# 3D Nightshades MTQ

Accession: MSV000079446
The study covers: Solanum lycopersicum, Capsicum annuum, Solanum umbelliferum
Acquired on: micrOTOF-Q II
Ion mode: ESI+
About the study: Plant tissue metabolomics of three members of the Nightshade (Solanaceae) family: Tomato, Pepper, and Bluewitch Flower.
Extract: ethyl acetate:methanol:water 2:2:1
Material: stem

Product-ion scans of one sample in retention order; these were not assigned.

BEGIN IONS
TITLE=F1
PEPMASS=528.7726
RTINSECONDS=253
126.127 2
139.071 1
146.096 1
161.131 1
256.218 1
416.353 4
416.964 1
417.359 1
447.750 2
457.210 4
457.716 1
458.231 2
479.145 2
519.259 2
519.762 4
520.263 4
520.762 3
528.772 100
END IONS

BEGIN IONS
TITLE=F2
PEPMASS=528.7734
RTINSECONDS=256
150.045 1
255.204 1
261.026 1
365.095 1
398.252 1
414.325 1
416.343 1
417.354 1
438.217 1
457.208 7
457.717 6
458.209 1
458.716 1
468.309 1
519.773 3
520.269 2
520.765 3
528.773 100
END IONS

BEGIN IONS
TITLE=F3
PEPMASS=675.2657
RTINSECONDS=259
497.177 3
498.181 2
555.191 3
556.201 3
557.205 4
575.199 2
617.221 4
643.241 10
644.248 20
645.249 11
646.247 3
657.258 12
658.257 6
659.257 2
660.241 16
661.245 7
662.240 3
675.265 100
END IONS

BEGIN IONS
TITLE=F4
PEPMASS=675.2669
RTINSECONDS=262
497.188 4
499.192 3
557.212 5
615.223 3
616.226 8
643.244 23
644.247 36
645.249 15
646.244 9
647.251 3
657.256 19
658.259 9
659.262 4
660.249 10
661.235 3
662.260 4
673.338 7
675.268 100
END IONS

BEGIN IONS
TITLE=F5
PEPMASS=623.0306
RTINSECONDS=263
247.926 9
269.940 13
274.932 16
289.946 15
331.955 22
351.961 11
353.952 10
393.971 28
413.979 18
415.968 16
455.989 29
457.988 10
475.994 19
477.989 30
540.006 100
541.005 11
558.016 32
623.031 86
END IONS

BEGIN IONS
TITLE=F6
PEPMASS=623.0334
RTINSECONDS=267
274.931 8
289.952 9
290.923 13
329.961 9
331.955 17
351.956 12
353.951 10
373.967 10
393.970 19
413.978 14
415.973 18
455.987 19
475.994 20
477.989 39
540.004 100
541.007 10
558.015 40
623.031 79
END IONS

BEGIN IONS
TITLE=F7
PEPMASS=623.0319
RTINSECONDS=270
245.934 8
246.921 7
287.944 10
289.948 9
331.955 13
351.963 16
352.949 7
393.971 25
413.978 12
415.973 12
455.986 16
457.984 9
475.993 15
477.993 31
540.006 80
541.009 9
558.020 23
623.034 100
END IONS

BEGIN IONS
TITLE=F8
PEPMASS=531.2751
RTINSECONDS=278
119.085 82
121.094 4
129.050 4
133.067 5
135.086 4
233.068 4
263.123 9
300.109 7
302.102 4
438.736 4
453.745 4
457.207 10
457.695 4
493.213 5
519.774 7
520.248 5
528.776 100
529.271 53
END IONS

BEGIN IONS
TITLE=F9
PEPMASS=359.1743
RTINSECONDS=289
98.970 20
131.002 31
147.027 20
149.010 42
156.037 55
158.998 24
167.021 18
171.001 18
177.006 20
191.022 17
228.056 71
237.057 26
261.025 15
278.144 100
293.052 66
311.065 26
319.189 24
337.217 25
END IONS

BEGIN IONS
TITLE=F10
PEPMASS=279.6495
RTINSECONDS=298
104.111 20
112.988 23
124.999 75
133.100 21
136.931 45
139.031 23
151.014 20
154.936 31
180.960 27
184.072 100
190.963 47
192.965 22
216.979 25
222.013 19
240.107 64
241.102 28
250.117 20
258.046 28
END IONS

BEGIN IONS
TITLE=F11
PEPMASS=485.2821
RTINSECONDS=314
104.103 22
172.948 8
184.070 14
193.121 9
239.237 11
257.241 7
313.275 100
314.277 30
333.228 9
340.292 13
341.298 16
357.691 9
383.146 9
401.162 8
419.175 14
455.220 7
473.204 6
474.205 9
END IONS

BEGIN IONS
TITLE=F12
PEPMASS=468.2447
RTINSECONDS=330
113.001 10
134.983 8
137.126 4
161.135 4
163.148 4
169.024 4
186.966 4
204.982 5
209.020 5
245.226 7
263.236 6
337.273 100
338.275 28
339.288 4
359.254 13
377.094 4
377.267 7
453.241 9
END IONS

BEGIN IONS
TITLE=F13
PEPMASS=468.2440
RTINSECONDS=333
107.089 3
112.999 4
134.982 10
163.123 3
169.026 10
209.017 11
337.268 100
338.276 21
339.277 7
359.249 6
377.257 14
431.185 3
439.227 3
453.231 8
END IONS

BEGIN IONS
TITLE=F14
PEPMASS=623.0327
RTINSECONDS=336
267.940 10
269.934 13
285.952 11
287.944 13
290.931 14
331.952 14
351.959 13
373.957 12
393.971 25
413.978 21
415.969 14
455.987 18
475.997 16
477.990 34
540.006 95
541.008 11
558.016 41
623.030 100
END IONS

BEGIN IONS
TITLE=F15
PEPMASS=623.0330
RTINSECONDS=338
267.939 8
269.936 17
287.943 9
290.929 15
331.951 18
351.959 12
393.970 25
413.976 12
415.970 14
455.989 22
457.980 9
475.994 19
477.989 39
540.005 88
541.007 16
558.017 23
559.016 8
623.030 100
END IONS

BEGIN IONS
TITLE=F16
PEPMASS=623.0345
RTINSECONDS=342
245.931 9
269.936 11
287.948 11
289.939 11
290.925 9
291.944 9
331.955 18
351.962 14
353.941 11
393.969 25
413.979 18
415.972 15
455.985 23
475.989 20
477.989 36
540.005 100
558.016 27
623.032 72
END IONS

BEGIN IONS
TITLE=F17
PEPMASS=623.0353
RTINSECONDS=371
245.937 8
247.929 7
269.935 10
289.946 12
309.951 10
331.957 14
351.957 12
393.970 18
413.979 9
415.977 11
455.984 22
475.993 25
476.985 8
477.993 30
540.006 100
541.008 18
558.013 29
623.034 92
END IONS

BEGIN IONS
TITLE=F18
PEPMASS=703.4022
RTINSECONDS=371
121.102 4
127.038 4
231.130 6
298.054 4
425.177 29
426.174 4
473.275 4
475.288 4
493.296 4
494.295 5
519.297 16
520.308 6
575.509 6
594.197 4
595.469 4
613.006 4
701.456 6
703.403 100
END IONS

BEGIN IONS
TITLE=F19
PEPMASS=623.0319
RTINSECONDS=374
245.936 15
248.916 10
269.937 10
287.953 10
289.935 22
292.916 10
331.953 15
351.959 13
393.967 23
413.985 15
415.969 18
455.986 20
475.993 15
477.991 30
540.007 83
541.001 13
558.012 35
623.036 100
END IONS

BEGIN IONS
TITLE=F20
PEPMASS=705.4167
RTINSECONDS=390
121.101 4
161.127 3
243.086 5
263.227 2
337.270 5
425.173 28
426.180 6
451.229 2
499.315 2
521.307 27
522.308 7
543.365 2
573.484 4
575.499 3
576.489 2
595.477 4
596.484 2
705.419 100
END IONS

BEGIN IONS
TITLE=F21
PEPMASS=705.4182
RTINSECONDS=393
95.084 4
134.982 4
207.096 4
211.133 4
243.084 4
313.276 3
425.179 21
426.182 10
521.306 17
522.316 8
573.491 13
575.504 11
576.484 3
595.457 9
597.487 7
701.499 5
702.483 4
705.416 100
END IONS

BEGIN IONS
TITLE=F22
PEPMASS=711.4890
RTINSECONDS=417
95.086 20
107.082 17
109.102 13
113.001 19
119.078 9
263.237 27
279.242 9
319.261 9
337.273 35
338.269 12
453.246 14
575.501 27
576.496 16
596.464 11
597.487 17
599.502 100
600.501 30
601.524 20
END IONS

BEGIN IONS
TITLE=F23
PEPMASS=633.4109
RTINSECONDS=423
95.080 18
97.102 8
105.067 7
109.104 10
112.995 14
147.115 9
169.030 16
241.180 17
245.230 6
259.189 10
263.234 18
337.276 46
338.272 9
377.179 6
519.382 9
521.420 100
522.420 56
631.438 7
END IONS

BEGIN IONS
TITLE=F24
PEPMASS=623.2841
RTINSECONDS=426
331.954 23
393.976 34
415.969 20
455.983 25
475.990 21
477.989 52
531.242 34
535.234 60
540.007 100
547.231 25
549.250 33
558.017 31
559.236 29
564.245 22
591.258 51
592.260 22
621.271 20
623.277 86
END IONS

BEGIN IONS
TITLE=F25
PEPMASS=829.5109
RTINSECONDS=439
117.074 10
243.082 12
425.173 19
519.293 60
520.292 14
551.277 13
573.476 13
591.311 12
701.425 13
703.402 100
704.409 41
743.437 41
744.436 18
783.465 65
784.472 24
811.502 10
827.495 16
829.506 24
END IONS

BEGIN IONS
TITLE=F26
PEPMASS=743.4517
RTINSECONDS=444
111.045 9
121.102 6
125.055 6
137.061 38
175.115 5
184.077 6
203.181 8
221.187 5
231.176 13
249.182 29
277.179 100
278.181 15
295.192 10
337.274 11
351.212 5
613.443 24
614.456 12
615.458 6
END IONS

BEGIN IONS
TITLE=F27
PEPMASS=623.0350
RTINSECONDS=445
331.951 28
393.968 28
413.967 21
415.971 18
455.993 18
475.993 24
477.988 31
535.263 18
540.005 95
541.010 22
545.255 74
546.255 46
558.018 47
561.251 18
573.248 25
605.275 50
606.280 22
623.032 100
END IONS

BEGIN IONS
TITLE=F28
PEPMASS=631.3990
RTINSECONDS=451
95.085 30
99.078 6
112.997 12
119.086 9
123.088 7
133.100 9
134.095 7
137.131 14
159.110 6
169.024 10
257.172 15
258.215 7
263.233 19
517.378 7
519.408 100
520.408 39
521.399 11
629.451 10
END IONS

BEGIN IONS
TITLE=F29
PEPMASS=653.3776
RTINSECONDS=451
95.085 14
134.984 9
152.987 6
253.135 6
316.272 5
333.239 5
337.274 6
373.132 15
471.244 9
519.398 17
520.413 10
541.384 100
542.390 57
543.408 7
559.375 5
560.401 5
651.299 6
653.382 7
END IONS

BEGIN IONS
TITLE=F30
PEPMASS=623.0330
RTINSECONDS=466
245.940 10
269.938 13
289.940 14
290.928 12
291.937 11
331.951 33
333.947 10
351.968 11
393.969 23
413.974 24
415.970 15
455.984 30
475.993 29
477.989 41
540.005 99
541.003 16
558.015 34
623.033 100
END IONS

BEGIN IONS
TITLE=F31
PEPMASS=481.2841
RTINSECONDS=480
125.068 4
151.073 4
153.050 10
154.064 7
181.084 5
187.080 4
205.118 7
234.196 5
279.200 5
284.067 6
348.174 6
404.255 9
419.345 13
478.091 3
481.283 100
END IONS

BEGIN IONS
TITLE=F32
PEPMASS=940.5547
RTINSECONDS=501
524.162 8
556.192 100
557.195 56
558.189 23
559.195 6
569.198 6
570.203 5
574.202 11
575.200 6
576.192 4
588.208 5
598.204 4
629.221 38
630.222 16
631.221 10
661.249 7
662.245 8
938.595 7
END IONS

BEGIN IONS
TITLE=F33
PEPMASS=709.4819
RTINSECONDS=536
95.084 11
123.095 24
124.087 100
134.982 19
263.236 14
429.234 11
453.236 11
474.313 35
475.323 15
530.367 14
573.491 38
574.489 15
575.501 24
576.502 18
577.519 13
595.464 27
597.488 21
599.499 21
END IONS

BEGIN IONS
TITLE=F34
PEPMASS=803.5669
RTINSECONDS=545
125.069 3
243.091 7
265.256 8
337.274 2
338.272 5
455.201 3
456.209 4
499.319 4
501.353 3
521.314 34
522.311 16
523.328 21
524.332 10
683.987 4
801.551 4
803.574 100
END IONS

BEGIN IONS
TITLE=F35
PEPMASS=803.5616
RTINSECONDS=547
123.089 8
124.088 11
185.050 6
337.263 13
340.294 10
341.303 5
403.177 5
455.181 5
519.295 5
521.310 33
522.310 13
523.324 27
524.320 15
540.003 7
619.435 5
642.504 7
803.566 100
END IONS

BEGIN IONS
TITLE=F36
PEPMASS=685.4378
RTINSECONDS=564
440.204 1
495.275 1
496.266 1
497.274 2
552.339 1
609.382 1
685.442 100
END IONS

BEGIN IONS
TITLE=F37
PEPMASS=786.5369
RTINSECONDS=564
122.097 2
123.091 33
124.087 100
125.084 12
251.050 2
327.082 2
383.147 8
439.208 19
440.216 6
495.268 66
496.272 17
497.273 2
551.331 45
552.335 20
553.335 3
607.394 23
608.399 9
663.462 6
END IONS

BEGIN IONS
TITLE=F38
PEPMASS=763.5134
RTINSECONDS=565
97.076 18
98.077 13
101.071 100
102.075 9
383.141 4
495.266 12
496.277 5
551.334 7
552.309 3
631.565 5
725.371 7
761.392 3
END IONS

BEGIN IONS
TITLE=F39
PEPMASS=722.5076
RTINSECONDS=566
327.080 5
383.143 10
384.152 3
439.205 28
440.210 7
495.268 100
496.271 30
497.274 6
551.333 74
552.337 27
553.339 7
607.395 26
608.396 18
609.403 4
663.452 10
664.462 6
685.441 42
686.448 6
END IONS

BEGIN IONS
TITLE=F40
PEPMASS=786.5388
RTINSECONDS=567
123.091 28
124.087 100
125.083 12
126.075 3
327.081 4
383.141 6
439.204 14
440.212 5
495.267 53
496.270 17
497.270 4
551.328 37
552.331 14
553.334 3
607.392 15
608.394 8
663.468 3
END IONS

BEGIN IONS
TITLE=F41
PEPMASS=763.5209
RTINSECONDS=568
97.076 18
98.073 11
99.090 11
100.109 7
101.071 100
102.082 3
102.126 7
104.112 3
337.271 5
397.311 5
439.209 9
495.260 22
496.275 5
551.330 10
564.367 5
607.389 9
653.470 7
725.378 5
END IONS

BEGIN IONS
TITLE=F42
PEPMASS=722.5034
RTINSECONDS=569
327.078 5
383.146 18
384.148 4
439.206 27
440.207 10
495.267 100
496.272 34
497.274 8
551.332 86
552.335 35
553.335 6
607.396 32
608.400 14
609.401 3
663.463 7
664.464 5
685.442 36
686.441 11
END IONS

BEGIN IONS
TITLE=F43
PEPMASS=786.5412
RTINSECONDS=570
123.091 21
124.087 100
125.084 20
327.080 3
383.144 7
384.149 2
439.205 19
440.205 5
495.267 58
496.269 16
497.267 3
551.329 35
552.328 16
607.392 15
608.397 6
663.449 3
664.457 2
END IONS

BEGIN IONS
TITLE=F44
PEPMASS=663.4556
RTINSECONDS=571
252.047 4
327.083 9
328.080 5
383.139 30
384.142 8
385.137 3
439.204 47
440.206 14
441.202 3
495.266 100
496.268 28
497.268 4
498.272 4
551.328 49
552.331 16
553.340 2
607.381 11
608.390 5
END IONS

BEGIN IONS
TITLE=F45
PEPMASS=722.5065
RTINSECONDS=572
313.162 3
327.082 11
383.143 14
384.154 3
439.204 31
440.203 11
495.264 100
496.267 35
497.281 9
551.328 88
552.333 37
553.334 10
607.392 36
608.396 26
663.459 7
664.457 4
685.437 48
686.438 13
END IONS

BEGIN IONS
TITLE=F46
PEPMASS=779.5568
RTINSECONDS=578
184.071 26
243.110 5
297.195 4
319.178 7
332.181 4
339.289 5
349.199 4
405.228 5
497.299 14
499.205 7
523.328 9
524.319 5
667.461 100
668.462 31
669.461 12
685.460 5
687.466 4
779.565 31
END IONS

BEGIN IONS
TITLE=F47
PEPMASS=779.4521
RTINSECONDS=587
124.080 3
184.074 13
232.176 4
277.175 5
319.181 8
331.195 3
350.198 4
369.273 5
453.240 4
471.242 4
607.804 3
665.482 3
667.451 100
668.456 48
669.462 9
685.470 11
693.993 5
779.448 9
END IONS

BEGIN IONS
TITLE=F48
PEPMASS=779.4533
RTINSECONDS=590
109.074 3
130.153 3
134.982 4
135.124 3
137.056 7
184.072 8
319.187 4
323.191 3
331.185 5
440.209 3
635.423 4
636.446 4
645.476 3
667.454 100
668.461 35
669.462 9
686.458 4
779.449 11
END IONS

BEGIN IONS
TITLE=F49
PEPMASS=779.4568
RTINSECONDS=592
137.060 11
151.108 5
184.070 9
243.930 5
278.174 6
331.251 4
349.189 9
439.213 4
471.243 4
635.420 6
667.454 100
668.461 38
669.459 15
685.468 11
686.489 3
779.453 19
END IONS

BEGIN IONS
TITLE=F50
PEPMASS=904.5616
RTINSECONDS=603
460.225 47
461.227 32
492.245 43
505.225 26
519.238 41
520.245 100
521.239 33
547.272 15
548.277 23
549.214 22
550.216 16
575.263 19
581.239 98
582.244 55
583.253 25
606.279 53
607.285 17
635.287 23
END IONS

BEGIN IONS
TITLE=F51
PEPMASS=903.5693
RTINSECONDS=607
459.215 33
460.224 23
473.234 30
487.248 26
515.241 75
516.242 25
520.242 38
547.269 45
548.284 21
563.231 22
575.265 83
576.263 52
581.238 100
582.239 81
583.258 21
623.250 30
661.306 98
662.303 55
END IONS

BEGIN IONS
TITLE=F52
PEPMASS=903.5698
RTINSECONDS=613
459.215 28
460.226 20
473.244 20
487.265 22
492.263 19
515.249 51
519.241 14
520.251 28
575.268 82
576.279 30
581.249 19
661.310 100
662.313 58
663.306 19
838.645 16
851.512 14
883.557 18
884.535 20
END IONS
